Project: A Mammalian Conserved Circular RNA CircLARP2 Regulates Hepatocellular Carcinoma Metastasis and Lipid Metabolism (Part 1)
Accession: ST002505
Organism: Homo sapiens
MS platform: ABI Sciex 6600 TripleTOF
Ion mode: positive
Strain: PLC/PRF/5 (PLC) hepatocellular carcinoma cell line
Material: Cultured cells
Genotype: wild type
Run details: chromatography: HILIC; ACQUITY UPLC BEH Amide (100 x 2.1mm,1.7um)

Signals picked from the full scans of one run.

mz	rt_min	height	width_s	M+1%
245.226	18.87	1.3e6	7	-
884.819	18.87	1.3e6	5	53
1517.467	18.89	1.8e7	5	120
1522.419	18.89	4.6e6	6	120
247.242	18.89	2.2e6	7	-
737.692	18.89	1.5e6	6	-
1110.001	18.89	1.5e6	7	41
663.664	18.89	1.4e6	7	50
1108.998	18.89	1.4e6	7	-
738.698	18.89	1.2e6	6	-
1491.451	18.90	1.6e7	5	118
754.742	18.90	6.7e6	6	56
1474.424	18.90	1.8e6	5	101
313.288	18.90	1.6e6	8	21
1106.061	18.90	1.2e6	4	85
383.366	18.92	1.8e7	5	30
759.697	18.92	5.7e6	5	57
1496.405	18.92	4.9e6	5	116
1059.003	18.92	2.6e6	6	77
301.288	18.92	2.5e6	5	23
1032.986	18.92	2.5e6	5	78
799.728	18.94	5.3e6	5	59
1099.035	18.94	5.1e6	6	87
1002.977	18.94	3.6e6	5	74
1531.483	18.94	3.6e6	5	122
794.773	18.94	2.6e6	4	58
1536.436	18.94	1.7e6	4	137
1505.468	18.94	1.3e6	4	99
1146.091	18.94	1.2e6	5	75
976.961	18.96	6.6e6	6	70
703.695	18.96	6.6e6	6	58
565.555	18.97	2.8e6	7	-
981.917	18.97	2.4e6	5	75
1073.019	18.99	8.8e6	6	74
677.680	18.99	8.4e6	5	49
1331.249	18.99	8.2e6	6	105
649.591	18.99	5.7e6	7	46
950.946	18.99	4.8e6	5	68
1032.967	18.99	4.1e6	4	78
733.684	18.99	3.0e6	6	60
